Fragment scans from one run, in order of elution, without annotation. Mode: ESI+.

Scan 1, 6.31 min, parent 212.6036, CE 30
[141.0007,923] [149.1831,1067] [196.0640,9999]

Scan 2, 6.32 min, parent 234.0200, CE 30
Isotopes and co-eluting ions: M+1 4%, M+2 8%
[213.8868,301] [234.0200,9999]

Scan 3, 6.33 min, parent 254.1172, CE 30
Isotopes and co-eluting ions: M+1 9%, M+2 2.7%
[59.0607,9999]

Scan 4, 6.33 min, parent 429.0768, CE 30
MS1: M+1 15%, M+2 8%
[234.0200,9999]

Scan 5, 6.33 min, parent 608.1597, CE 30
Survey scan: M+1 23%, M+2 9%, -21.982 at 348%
[218.0460,9999] [413.1026,709]

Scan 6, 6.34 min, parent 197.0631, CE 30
[100.0758,202] [101.0792,486] [115.0949,228] [153.0410,90] [197.0669,9999]

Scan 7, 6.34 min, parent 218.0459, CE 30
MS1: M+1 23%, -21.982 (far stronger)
[114.0916,204] [218.0461,9999]

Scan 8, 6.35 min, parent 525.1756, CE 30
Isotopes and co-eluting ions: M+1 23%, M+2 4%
[150.0551,8017] [168.0657,9999] [330.1185,826]

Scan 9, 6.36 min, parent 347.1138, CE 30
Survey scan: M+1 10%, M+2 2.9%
[152.0568,9999] [196.0641,478]

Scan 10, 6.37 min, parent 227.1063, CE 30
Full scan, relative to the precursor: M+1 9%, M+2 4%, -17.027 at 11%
[196.0641,9999]

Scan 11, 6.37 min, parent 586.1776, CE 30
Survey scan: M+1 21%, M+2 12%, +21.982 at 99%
[196.0641,9999] [391.1209,702]

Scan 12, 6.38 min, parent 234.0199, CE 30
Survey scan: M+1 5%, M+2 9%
[213.6892,290] [234.0200,9999]

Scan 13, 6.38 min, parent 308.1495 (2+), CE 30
[104.1071,823] [204.0599,337] [211.0499,399] [218.0578,314] [233.0626,381] [240.5858,610] [249.0761,831] [278.6128,9999] [279.1144,1767] [308.1494,4567]

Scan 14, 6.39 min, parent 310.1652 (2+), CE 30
[58.0655,496] [59.0733,1283] [92.5522,530] [114.5653,1288] [126.0677,1255] [144.1021,666] [170.0576,332] [185.1413,333] [207.0655,385] [225.0760,341] [229.1313,421] [251.0915,9999] [252.0949,817] [310.1650,7890] [332.1256,3825] [333.1290,437]

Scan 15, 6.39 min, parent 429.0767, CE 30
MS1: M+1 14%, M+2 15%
[234.0200,9999]

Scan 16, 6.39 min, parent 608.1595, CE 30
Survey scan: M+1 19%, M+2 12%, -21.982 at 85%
[218.0460,9999] [413.1027,865]

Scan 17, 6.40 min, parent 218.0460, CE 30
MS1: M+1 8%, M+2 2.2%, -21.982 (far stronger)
[114.0915,179] [218.0460,9999]

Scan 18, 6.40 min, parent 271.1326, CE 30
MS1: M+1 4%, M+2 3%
[58.0655,2281] [76.0758,9418] [196.0641,9999]

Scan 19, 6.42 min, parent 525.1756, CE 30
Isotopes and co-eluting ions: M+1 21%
[150.0551,6347] [168.0657,9999] [330.1187,1078]

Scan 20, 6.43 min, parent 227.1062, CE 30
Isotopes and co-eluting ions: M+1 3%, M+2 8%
[95.0128,473] [196.0640,9999]

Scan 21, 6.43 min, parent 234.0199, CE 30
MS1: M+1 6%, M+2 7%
[234.0199,9999]

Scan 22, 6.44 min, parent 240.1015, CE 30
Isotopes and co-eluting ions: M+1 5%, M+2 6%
[196.0640,9999] [240.1024,3149]

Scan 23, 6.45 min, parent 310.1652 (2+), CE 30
[58.0654,615] [59.0733,1506] [92.5522,665] [114.5653,1723] [126.0677,1499] [144.1022,858] [170.0574,484] [185.1413,455] [207.0654,262] [229.1311,560] [251.0917,6176] [252.0956,492] [310.1651,9999] [332.1256,5063] [333.1293,594]

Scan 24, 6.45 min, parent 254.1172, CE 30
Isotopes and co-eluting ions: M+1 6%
[59.0607,9999]

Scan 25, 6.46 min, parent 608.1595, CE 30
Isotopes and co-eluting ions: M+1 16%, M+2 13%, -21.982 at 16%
[218.0460,9999] [413.1027,973]

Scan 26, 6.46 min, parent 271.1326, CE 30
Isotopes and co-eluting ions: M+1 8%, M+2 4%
[58.0655,2157] [76.0758,9696] [196.0641,9999]

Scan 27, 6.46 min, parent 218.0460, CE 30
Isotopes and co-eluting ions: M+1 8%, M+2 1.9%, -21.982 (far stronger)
[114.0915,164] [218.0460,9999]

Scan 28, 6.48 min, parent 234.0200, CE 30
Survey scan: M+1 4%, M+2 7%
[213.3652,405] [234.0200,9999]

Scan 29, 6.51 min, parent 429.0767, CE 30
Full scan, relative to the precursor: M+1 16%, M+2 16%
[215.0141,311] [234.0201,9999]

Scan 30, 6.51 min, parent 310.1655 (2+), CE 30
[58.0654,779] [59.0734,2096] [92.5519,720] [114.5654,1705] [126.0676,1492] [133.0695,218] [144.1019,558] [167.0702,1183] [170.0572,508] [185.1415,608] [220.4070,224] [229.1308,587] [251.0918,5610] [252.0961,236] [280.6290,210] [310.1652,9999] [332.1260,5995] [333.1287,563] [335.1137,195]

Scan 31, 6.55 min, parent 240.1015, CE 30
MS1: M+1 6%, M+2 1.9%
[136.0765,438] [194.0807,1805] [196.0639,9999] [240.1018,2710]

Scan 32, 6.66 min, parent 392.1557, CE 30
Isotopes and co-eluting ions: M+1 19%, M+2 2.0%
[50.3383,2651] [52.1434,2922] [81.0336,9999] [102.5670,2834] [168.3342,2539] [349.3839,3081]

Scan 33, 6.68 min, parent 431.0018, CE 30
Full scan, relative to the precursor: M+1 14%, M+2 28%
[84.9114,9999]

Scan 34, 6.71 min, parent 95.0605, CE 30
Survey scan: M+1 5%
[68.0497,1509] [95.0605,9999]

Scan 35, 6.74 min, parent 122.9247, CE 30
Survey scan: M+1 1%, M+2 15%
[60.0002,9081] [65.9646,9999] [84.9834,8508]

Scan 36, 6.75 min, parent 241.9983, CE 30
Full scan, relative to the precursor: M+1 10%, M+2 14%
[241.9981,9999]

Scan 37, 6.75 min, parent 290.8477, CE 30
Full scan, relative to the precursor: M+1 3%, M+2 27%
[122.9247,9999] [206.8863,834]

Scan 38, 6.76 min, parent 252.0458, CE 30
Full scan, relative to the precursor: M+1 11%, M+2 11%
[74.4750,5932] [96.0807,8095] [105.0341,9999] [176.7748,6703] [214.2878,6274]

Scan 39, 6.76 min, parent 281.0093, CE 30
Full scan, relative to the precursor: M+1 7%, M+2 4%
[112.8959,9999] [122.9244,892] [136.0759,3459] [281.0094,8774]

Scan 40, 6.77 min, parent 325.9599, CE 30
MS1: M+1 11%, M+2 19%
[241.9983,9999]

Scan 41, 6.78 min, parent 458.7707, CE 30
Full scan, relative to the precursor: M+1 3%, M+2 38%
[122.9247,9999] [206.8862,5971] [290.8475,648]

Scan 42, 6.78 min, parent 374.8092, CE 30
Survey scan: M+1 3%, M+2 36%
[122.9247,9999] [206.8862,3696]

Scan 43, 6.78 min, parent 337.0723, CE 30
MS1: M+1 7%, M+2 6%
[273.0737,128] [337.0721,9999]

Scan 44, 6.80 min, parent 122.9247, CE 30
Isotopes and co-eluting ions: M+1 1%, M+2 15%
[51.0766,7880] [67.7148,9999]

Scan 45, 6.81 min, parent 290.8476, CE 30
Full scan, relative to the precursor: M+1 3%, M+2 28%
[122.9247,9999] [206.8863,906]

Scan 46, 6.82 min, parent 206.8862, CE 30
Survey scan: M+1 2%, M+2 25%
[122.9247,9999]

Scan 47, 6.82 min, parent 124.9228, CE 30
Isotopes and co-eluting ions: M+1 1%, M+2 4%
[58.0449,7178] [61.2362,7934] [62.4747,7701] [79.5920,8395] [80.1357,7744] [82.0652,9999]

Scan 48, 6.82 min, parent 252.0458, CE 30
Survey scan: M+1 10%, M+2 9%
[52.3123,4253] [59.2426,4455] [80.6076,4721] [162.1232,4670] [217.5944,9999]

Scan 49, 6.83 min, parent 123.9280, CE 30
[83.0603,9999] [119.8954,5114]

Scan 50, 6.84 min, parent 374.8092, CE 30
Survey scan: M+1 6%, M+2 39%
[122.9247,9999] [206.8862,4016]

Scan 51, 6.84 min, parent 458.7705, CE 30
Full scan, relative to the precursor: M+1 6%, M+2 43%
[122.9247,9999] [206.8862,5644] [290.8476,627]

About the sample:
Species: Arabidopsis thaliana
MS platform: Thermo Q Exactive HF hybrid Orbitrap
Sample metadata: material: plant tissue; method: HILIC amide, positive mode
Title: Arabidopsis Nit1 knockout metabolomics
Repository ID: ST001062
